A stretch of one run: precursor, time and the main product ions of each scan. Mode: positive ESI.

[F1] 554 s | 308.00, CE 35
```
• 179.05 → 4
• 201.94 → 11
• 208.92 → 4
• 243.94 → 48
• 244.96 → 7
• 265.83 → 44
• 279.87 → 90
• 290.01 → 18
• 290.97 → 27
• 307.98 → 100
```

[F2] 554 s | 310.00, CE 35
```
• 113.96 → 5
• 202.00 → 5
• 203.96 → 10
• 243.97 → 20
• 246.00 → 30
• 246.95 → 4
• 267.81 → 36
• 281.86 → 100
• 291.97 → 6
• 309.95 → 98
```

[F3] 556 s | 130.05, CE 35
```
• 83.84 → 28
• 129.82 → 100
```

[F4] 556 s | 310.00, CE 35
```
• 203.91 → 7
• 243.99 → 18
• 245.93 → 32
• 267.81 → 39
• 281.89 → 100
• 292.05 → 9
• 309.87 → 98
```

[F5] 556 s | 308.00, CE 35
```
• 201.88 → 13
• 243.93 → 52
• 244.97 → 10
• 265.81 → 46
• 266.83 → 4
• 279.87 → 94
• 289.99 → 23
• 291.11 → 30
• 308.00 → 100
```

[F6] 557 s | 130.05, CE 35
```
• 83.83 → 26
• 101.80 → 1
• 129.83 → 100
```

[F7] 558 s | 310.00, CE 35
```
• 113.98 → 6
• 203.96 → 9
• 244.04 → 20
• 245.19 → 5
• 245.91 → 30
• 267.85 → 32
• 281.89 → 96
• 291.99 → 8
• 309.90 → 100
```

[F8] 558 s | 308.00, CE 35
```
• 201.87 → 11
• 207.88 → 4
• 243.86 → 48
• 244.93 → 10
• 265.83 → 34
• 279.84 → 95
• 290.09 → 20
• 291.01 → 30
• 307.93 → 100
```

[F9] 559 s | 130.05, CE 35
```
• 83.80 → 28
• 129.84 → 100
```

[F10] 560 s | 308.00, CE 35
```
• 113.92 → 5
• 201.97 → 15
• 209.09 → 5
• 243.90 → 46
• 244.89 → 6
• 265.95 → 39
• 279.92 → 86
• 289.95 → 18
• 291.12 → 30
• 307.97 → 100
```

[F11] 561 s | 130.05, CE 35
```
• 83.78 → 31
• 129.86 → 100
```

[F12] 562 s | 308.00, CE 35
```
• 113.81 → 3
• 178.92 → 5
• 201.92 → 14
• 208.05 → 5
• 208.99 → 5
• 243.91 → 51
• 244.95 → 8
• 265.82 → 35
• 279.88 → 84
• 290.07 → 20
• 291.07 → 28
• 307.96 → 100
```

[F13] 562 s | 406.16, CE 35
```
• 259.02 → 100
• 388.06 → 4
```

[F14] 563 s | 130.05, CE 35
```
• 83.81 → 29
• 129.87 → 100
```

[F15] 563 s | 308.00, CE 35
```
• 178.99 → 4
• 201.88 → 17
• 243.93 → 51
• 244.96 → 6
• 265.82 → 35
• 279.92 → 84
• 290.04 → 19
• 291.17 → 18
• 307.96 → 100
```

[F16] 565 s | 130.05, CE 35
```
• 83.81 → 28
• 129.83 → 100
```

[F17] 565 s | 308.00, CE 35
```
• 201.89 → 13
• 207.94 → 4
• 243.88 → 41
• 244.98 → 8
• 265.84 → 35
• 279.88 → 81
• 289.94 → 15
• 291.03 → 15
• 307.85 → 100
```

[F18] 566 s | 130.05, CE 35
```
• 83.81 → 28
• 129.83 → 100
```

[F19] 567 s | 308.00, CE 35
```
• 178.89 → 4
• 201.84 → 12
• 208.98 → 4
• 243.97 → 44
• 244.99 → 7
• 265.85 → 34
• 279.89 → 85
• 289.99 → 16
• 291.05 → 11
• 307.85 → 100
```

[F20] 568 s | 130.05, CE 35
```
• 83.82 → 30
• 129.83 → 100
```

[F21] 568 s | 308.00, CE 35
```
• 179.12 → 4
• 201.81 → 15
• 208.07 → 4
• 209.12 → 4
• 243.91 → 51
• 245.04 → 8
• 265.82 → 36
• 279.89 → 89
• 289.93 → 18
• 291.06 → 8
• 307.88 → 100
```

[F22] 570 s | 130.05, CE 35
```
• 83.78 → 28
• 129.85 → 100
```

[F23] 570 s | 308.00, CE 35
```
• 178.93 → 6
• 201.84 → 12
• 207.99 → 3
• 243.94 → 51
• 244.95 → 6
• 265.87 → 41
• 279.88 → 77
• 289.99 → 18
• 291.11 → 4
• 307.94 → 100
```

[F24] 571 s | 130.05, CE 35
```
• 83.76 → 29
• 129.85 → 100
```

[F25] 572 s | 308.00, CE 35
```
• 201.99 → 12
• 208.02 → 4
• 208.88 → 6
• 243.98 → 52
• 244.96 → 6
• 265.94 → 40
• 279.89 → 84
• 289.94 → 18
• 290.89 → 5
• 307.92 → 100
```

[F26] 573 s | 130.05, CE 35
```
• 83.81 → 30
• 129.82 → 100
```

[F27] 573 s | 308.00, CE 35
```
• 178.85 → 6
• 201.89 → 15
• 207.89 → 5
• 209.02 → 4
• 243.98 → 49
• 245.08 → 6
• 265.86 → 37
• 279.94 → 90
• 289.99 → 18
• 307.93 → 100
```

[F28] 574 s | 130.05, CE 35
```
• 83.80 → 29
• 129.84 → 100
```

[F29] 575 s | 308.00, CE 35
```
• 178.93 → 4
• 201.91 → 11
• 209.02 → 5
• 243.92 → 42
• 244.91 → 7
• 265.84 → 36
• 279.90 → 81
• 289.93 → 13
• 290.95 → 5
• 307.93 → 100
```

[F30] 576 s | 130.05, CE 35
```
• 83.81 → 29
• 129.87 → 100
```

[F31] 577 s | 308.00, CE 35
```
• 201.93 → 15
• 207.94 → 5
• 208.91 → 4
• 243.95 → 49
• 245.01 → 8
• 265.95 → 36
• 279.90 → 91
• 289.90 → 20
• 307.93 → 100
```

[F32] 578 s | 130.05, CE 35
```
• 83.80 → 27
• 129.85 → 100
```

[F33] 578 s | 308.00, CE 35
```
• 201.86 → 15
• 207.88 → 4
• 243.90 → 48
• 244.90 → 5
• 265.86 → 34
• 279.93 → 79
• 289.98 → 13
• 290.88 → 4
• 307.88 → 100
```

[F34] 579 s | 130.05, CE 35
```
• 83.82 → 21
• 129.90 → 100
```

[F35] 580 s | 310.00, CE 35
```
• 113.93 → 5
• 201.87 → 5
• 203.94 → 7
• 243.92 → 17
• 245.95 → 25
• 247.01 → 4
• 267.85 → 36
• 281.88 → 90
• 291.91 → 9
• 309.92 → 100
```

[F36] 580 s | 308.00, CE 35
```
• 201.92 → 10
• 243.93 → 42
• 244.99 → 8
• 265.83 → 37
• 279.88 → 74
• 290.06 → 12
• 290.98 → 3
• 307.85 → 100
```

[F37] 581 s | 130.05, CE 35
```
• 83.78 → 28
• 129.87 → 100
```

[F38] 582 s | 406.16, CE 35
```
• 259.01 → 100
• 276.98 → 12
• 388.03 → 15
```

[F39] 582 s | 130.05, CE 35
```
• 83.84 → 29
• 129.85 → 100
```

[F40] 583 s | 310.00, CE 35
```
• 113.90 → 6
• 203.88 → 8
• 243.93 → 14
• 245.86 → 31
• 246.91 → 5
• 267.84 → 35
• 274.11 → 4
• 281.88 → 86
• 291.95 → 9
• 303.87 → 4
• 309.85 → 100
```

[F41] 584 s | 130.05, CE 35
```
• 83.79 → 28
• 129.83 → 100
```

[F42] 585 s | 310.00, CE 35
```
• 114.01 → 6
• 201.98 → 5
• 203.82 → 10
• 243.94 → 15
• 245.96 → 32
• 246.85 → 5
• 267.89 → 38
• 281.91 → 84
• 292.08 → 9
• 303.83 → 9
• 309.90 → 100
```

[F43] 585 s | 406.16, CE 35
```
• 208.99 → 4
• 259.02 → 100
• 276.95 → 14
• 388.10 → 17
```

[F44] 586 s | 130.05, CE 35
```
• 83.77 → 28
• 129.83 → 100
```

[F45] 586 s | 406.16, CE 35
```
• 208.99 → 6
• 258.98 → 100
• 276.91 → 13
• 388.01 → 17
```

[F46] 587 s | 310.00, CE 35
```
• 113.84 → 7
• 147.93 → 4
• 203.84 → 9
• 243.91 → 14
• 245.91 → 32
• 247.01 → 4
• 267.83 → 33
• 281.90 → 93
• 292.17 → 5
• 304.06 → 11
• 309.89 → 100
```

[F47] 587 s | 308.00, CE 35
```
• 178.90 → 5
• 202.00 → 10
• 207.87 → 4
• 208.99 → 4
• 243.90 → 42
• 245.02 → 7
• 265.84 → 37
• 279.88 → 83
• 290.00 → 11
• 290.97 → 4
• 307.95 → 100
```

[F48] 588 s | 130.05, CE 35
```
• 83.78 → 28
• 129.85 → 100
```

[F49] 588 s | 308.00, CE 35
```
• 201.82 → 13
• 208.00 → 5
• 208.96 → 4
• 243.88 → 42
• 245.05 → 6
• 265.85 → 39
• 279.86 → 87
• 290.08 → 12
• 307.90 → 100
```

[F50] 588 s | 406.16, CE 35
```
• 208.95 → 9
• 259.01 → 100
• 276.94 → 15
• 388.04 → 18
```

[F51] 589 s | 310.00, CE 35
```
• 113.93 → 5
• 201.95 → 4
• 203.84 → 10
• 243.96 → 16
• 245.14 → 4
• 245.98 → 32
• 267.85 → 36
• 281.90 → 100
• 292.08 → 7
• 303.84 → 5
• 309.90 → 98
```

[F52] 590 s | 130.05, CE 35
```
• 83.78 → 30
• 129.84 → 100
```

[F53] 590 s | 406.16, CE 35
```
• 208.97 → 13
• 258.97 → 100
• 277.01 → 16
• 388.05 → 19
```

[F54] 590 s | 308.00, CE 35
```
• 178.91 → 4
• 201.89 → 14
• 209.01 → 4
• 243.91 → 49
• 244.91 → 10
• 265.85 → 34
• 279.90 → 84
• 289.96 → 9
• 291.04 → 3
• 307.94 → 100
```

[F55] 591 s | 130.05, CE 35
```
• 83.78 → 29
• 129.85 → 100
```

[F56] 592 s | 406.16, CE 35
```
• 208.95 → 22
• 258.95 → 100
• 277.06 → 15
• 388.05 → 20
```

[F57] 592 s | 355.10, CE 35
```
• 162.92 → 100
```

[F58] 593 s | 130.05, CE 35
```
• 83.80 → 28
• 129.81 → 100
```

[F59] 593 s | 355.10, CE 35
```
• 162.86 → 100
```

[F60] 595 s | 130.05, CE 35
```
• 83.82 → 28
• 129.83 → 100
```

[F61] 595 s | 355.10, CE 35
```
• 162.99 → 100
```

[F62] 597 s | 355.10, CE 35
```
• 162.95 → 100
```

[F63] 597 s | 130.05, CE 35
```
• 83.81 → 28
• 129.86 → 100
```

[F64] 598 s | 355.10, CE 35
```
• 163.04 → 100
```

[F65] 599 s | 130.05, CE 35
```
• 83.79 → 27
• 129.85 → 100
```

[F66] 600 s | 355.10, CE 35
```
• 162.90 → 100
```

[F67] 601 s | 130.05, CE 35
```
• 83.85 → 28
• 129.86 → 100
```

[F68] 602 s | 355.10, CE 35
```
• 162.91 → 100
```

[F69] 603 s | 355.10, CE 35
```
• 162.86 → 100
```

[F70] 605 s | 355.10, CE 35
```
• 162.85 → 100
```

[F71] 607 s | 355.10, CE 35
```
• 162.88 → 100
```

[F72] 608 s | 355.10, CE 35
```
• 162.87 → 83
• 163.91 → 100
```

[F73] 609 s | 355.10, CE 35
```
• 162.96 → 100
```

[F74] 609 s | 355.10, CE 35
```
• 162.84 → 79
• 163.90 → 100
```

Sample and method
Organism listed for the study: Solanum lycopersicum
Acquired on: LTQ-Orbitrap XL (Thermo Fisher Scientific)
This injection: isolate: KTP001; dev stage: stage 3 fruit; tissue: fruit; organism: Solanum lycopersicum
Data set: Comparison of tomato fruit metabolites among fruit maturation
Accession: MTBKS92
